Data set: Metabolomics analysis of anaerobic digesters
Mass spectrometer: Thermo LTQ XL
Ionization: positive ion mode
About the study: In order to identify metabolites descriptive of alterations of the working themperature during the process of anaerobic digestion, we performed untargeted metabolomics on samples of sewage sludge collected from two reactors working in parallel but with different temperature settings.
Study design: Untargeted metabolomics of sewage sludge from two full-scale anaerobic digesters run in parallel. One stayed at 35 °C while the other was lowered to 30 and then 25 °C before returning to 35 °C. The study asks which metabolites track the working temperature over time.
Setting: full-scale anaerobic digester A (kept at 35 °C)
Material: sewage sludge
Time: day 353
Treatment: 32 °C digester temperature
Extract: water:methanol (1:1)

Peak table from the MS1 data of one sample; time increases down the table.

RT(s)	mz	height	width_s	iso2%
519	566.868	1.8e4	6	-
519	302.207	1.8e4	12	-
519	391.284	1.0e4	19	-
520	524.306	8.2e3	9	-
521	496.227	8.2e3	4	-
521	241.049	8.0e3	8	-
522	64.015	2.1e5	3	-
522	268.103	2.2e4	30	-
522	286.106	1.7e4	7	-
522	566.871	1.4e4	12	-
522	83.060	8.4e3	50	-
522	321.131	8.3e3	9	-
523	166.086	1.3e5	14	-
523	544.307	1.6e4	9	-
523	316.223	1.5e4	11	-
523	98.975	1.1e4	12	-
523	81.044	8.7e3	43	-
523	578.417	8.7e3	4	-
524	533.339	2.7e4	14	-
524	126.021	2.4e4	34	-
524	348.290	1.8e4	10	-
524	497.311	1.6e4	22	-
524	288.117	1.6e4	8	-
524	588.882	1.5e4	9	-
524	222.005	1.1e4	20	-
524	80.993	8.8e3	10	-
524	286.120	2.2e4	21	-
524	488.306	7.9e3	12	-
526	286.106	1.8e4	15	-
526	104.107	8.0e3	8	-
527	217.154	3.8e4	13	-
527	519.324	1.4e4	15	-
527	130.108	1.1e4	10	-
527	610.896	9.0e3	8	-
527	364.091	8.5e3	15	-
528	268.097	2.0e4	13	-
528	600.431	9.6e3	6	-
528	167.089	8.0e3	22	-
528	577.868	7.8e3	17	-
529	74.096	9.3e4	46	-
529	555.352	2.0e4	17	-
529	60.056	2.0e4	13	-
529	330.042	1.2e4	29	-
529	318.202	1.1e4	16	-
531	60.044	3.5e5	7	-
531	165.109	5.2e4	7	-
531	507.776	1.8e4	12	-
531	187.036	1.2e4	8	-
531	146.094	1.1e4	12	-
531	373.244	1.0e4	13	-
531	273.030	9.8e3	23	-
531	419.276	9.2e3	28	-
531	288.191	7.7e3	23	-
532	235.074	5.5e4	47	-
532	576.282	1.0e4	14	-
532	598.295	8.4e3	19	-
532	164.116	8.4e3	15	-
533	565.817	2.1e4	13	-
533	507.328	1.6e4	5	-
533	155.154	1.1e4	18	-
533	541.337	1.1e4	10	-
534	181.028	1.9e5	85	-
534	165.109	6.4e4	9	-
534	120.966	5.4e4	15	-
534	153.032	1.8e4	18	-
534	480.279	1.0e4	6	-
534	391.284	8.8e3	12	-
534	143.048	8.4e3	27	-
535	104.992	1.6e4	31	-
535	406.202	8.7e3	51	-
536	529.788	1.2e4	17	-
536	364.091	8.9e3	9	-
537	132.102	3.7e5	4	-
537	64.015	2.9e5	11	-
537	178.125	2.1e4	6	-
537	577.366	1.8e4	10	-
538	112.895	2.2e4	19	-
538	587.831	1.7e4	22	-
538	237.123	1.4e4	9	-
538	551.802	1.1e4	15	-
538	98.975	9.7e3	14	-
540	178.125	1.8e4	9	-
540	609.843	1.5e4	13	-
540	306.264	1.0e4	28	-
541	96.921	1.1e4	32	-
542	60.044	3.5e5	7	-
542	567.328	2.0e4	40	-
542	300.131	8.0e3	10	-
543	286.121	2.6e4	8	-
543	286.107	2.5e4	26	-
543	599.379	1.8e4	21	-
543	79.990	1.1e4	4	-
543	141.005	7.7e3	5	-
544	153.090	4.7e4	40	-
544	309.098	1.4e4	12	-
544	204.015	8.5e3	36	-
545	338.967	9.1e3	15	-
546	136.940	1.9e5	19	-
546	233.149	5.4e4	12	-
546	199.039	3.8e4	73	-
546	620.308	1.4e4	7	-
546	631.857	1.2e4	17	-
546	164.115	8.7e3	10	-
546	262.981	8.4e3	8	-
549	64.015	3.1e5	13	-
549	164.107	1.7e4	14	-
549	302.207	1.7e4	19	-
549	204.141	1.7e4	21	-
549	162.148	1.4e4	9	-
549	98.975	1.0e4	8	-
549	139.050	9.5e3	17	-
550	642.323	1.9e4	4	-
550	653.871	1.3e4	19	-
550	573.815	9.9e3	15	-
550	345.170	9.3e3	10	-
550	243.287	7.7e3	20	-
550	60.044	3.3e5	5	-
550	206.046	1.8e4	29	-
550	643.407	1.7e4	8	-
550	133.105	1.4e4	24	-
550	585.364	1.4e4	13	-
550	391.284	1.0e4	30	-
550	595.827	9.9e3	12	-
550	213.934	8.7e3	40	-
551	390.300	2.4e4	8	-
551	178.125	2.4e4	5	-
551	310.092	9.5e3	14	-
551	319.136	8.7e3	8	-
552	201.026	3.9e4	59	-
552	621.392	1.1e4	26	-
553	287.117	1.5e5	66	-
553	158.985	9.0e3	19	-
554	98.975	1.3e4	16	-
554	200.019	9.0e3	19	-
554	164.118	7.8e3	10	-
555	117.113	8.2e4	10	-
555	392.316	4.7e4	11	-
555	86.096	2.5e4	24	-
555	146.093	1.2e4	27	-
555	124.095	9.4e3	12	-
555	195.043	7.7e3	8	-
556	203.139	6.8e4	11	-
556	335.110	1.6e4	8	-
557	164.106	2.5e4	20	-
557	204.016	1.3e4	25	-
557	499.373	1.2e4	53	-
557	643.909	1.0e4	4	-
558	136.940	3.0e5	10	-
558	179.035	2.3e4	16	-
558	104.992	2.1e4	31	-
558	306.264	8.4e3	20	-
559	140.002	2.3e5	5	-
559	165.109	5.4e4	19	-
559	112.895	2.6e4	44	-
559	297.991	2.5e4	56	-
559	455.347	1.5e4	65	-
559	208.044	9.5e3	19	-
559	286.098	8.8e3	24	-
559	64.015	2.9e5	4	-
559	665.419	1.2e4	18	-
560	398.002	1.2e4	15	-
561	170.128	1.0e5	26	-
561	179.048	2.6e4	25	-
561	60.057	1.2e4	16	-
561	158.984	9.4e3	28	-
561	133.105	9.1e3	17	-
562	359.229	8.8e3	16	-
562	686.348	8.3e3	15	-
562	184.045	8.3e3	7	-
563	182.081	3.0e4	10	-
563	348.053	1.7e4	35	-
563	81.044	8.5e3	16	-
563	199.180	7.8e3	32	-
564	136.940	3.6e5	38	-
564	165.109	7.7e4	4	-
564	278.955	2.2e4	56	-
564	237.979	1.1e4	39	-
564	309.099	1.0e4	19	-
564	164.115	9.6e3	27	-
564	629.390	9.4e3	11	-
565	180.978	4.3e4	65	-
565	325.073	4.0e4	22	-
565	330.042	1.7e4	25	-
565	267.968	8.3e3	13	-
566	64.015	3.6e5	11	-
566	96.921	1.5e4	23	-
566	379.136	1.4e4	21	-
566	237.090	1.0e4	5	-
566	98.975	9.3e3	22	-
566	60.349	9.0e3	80	-
566	234.917	8.6e3	22	-
567	523.302	3.3e4	43	-
567	268.098	1.5e4	6	-
567	241.049	1.4e4	24	-
567	419.277	1.1e4	7	-
567	346.163	1.1e4	3	-
568	60.044	3.1e5	7	-
569	150.058	3.0e4	15	-
569	104.107	1.3e4	38	-
569	338.967	1.1e4	29	-
